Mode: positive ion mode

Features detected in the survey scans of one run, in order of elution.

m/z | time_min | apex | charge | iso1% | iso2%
548.277 | 3.04 | 8.4e3 | - | - | -
566.602 | 3.04 | 7.6e3 | 3 | 86 | -
390.548 | 3.04 | 6.5e3 | 3 | 72 | -
613.336 | 3.04 | 5.9e3 | - | - | -
547.767 | 3.04 | 1.0e4 | - | - | -
236.999 | 3.04 | 5.4e3 | - | - | -
274.137 | 3.05 | 7.3e3 | - | - | -
646.845 | 3.05 | 1.2e4 | 2 | 74 | -
532.914 | 3.06 | 2.3e4 | 3 | 88 | -
399.938 | 3.06 | 1.9e4 | 2 | 40 | -
400.192 | 3.06 | 1.8e4 | - | - | -
360.211 | 3.06 | 1.0e4 | - | - | -
798.871 | 3.06 | 8.3e3 | 2 | 81 | -
272.933 | 3.06 | 6.7e3 | - | - | -
633.821 | 3.06 | 5.7e3 | 2 | 45 | -
525.269 | 3.06 | 5.5e3 | - | - | -
719.382 | 3.06 | 4.9e3 | - | - | -
539.791 | 3.07 | 8.9e3 | 2 | 89 | -
678.851 | 3.07 | 8.6e3 | 2 | 83 | -
503.288 | 3.07 | 6.1e3 | - | - | -
481.234 | 3.08 | 3.0e4 | 3 | 73 | -
690.346 | 3.08 | 1.2e4 | 1 | 37 | -
721.346 | 3.08 | 7.9e3 | 2 | 86 | -
364.649 | 3.08 | 7.2e3 | 2 | 41 | -
836.906 | 3.08 | 6.1e3 | 2 | 97 | -
635.320 | 3.08 | 4.9e3 | - | - | -
492.613 | 3.08 | 4.9e3 | - | - | -
457.176 | 3.08 | 3.6e4 | 1 | 19 | 35
558.276 | 3.08 | 1.5e4 | 3 | 118 | -
817.933 | 3.08 | 1.3e4 | 2 | 92 | -
479.157 | 3.08 | 1.3e4 | - | - | -
628.327 | 3.08 | 1.3e4 | - | - | -
491.731 | 3.08 | 1.3e4 | - | - | -
834.973 | 3.08 | 9.1e3 | 2 | 89 | -
588.870 | 3.08 | 5.9e3 | - | - | -
828.913 | 3.08 | 5.1e3 | 2 | 103 | -
571.260 | 3.08 | 4.9e3 | - | - | -
491.260 | 3.09 | 2.8e4 | 3 | 83 | -
627.330 | 3.09 | 2.8e4 | 3 | 127 | -
471.001 | 3.09 | 1.8e4 | - | - | -
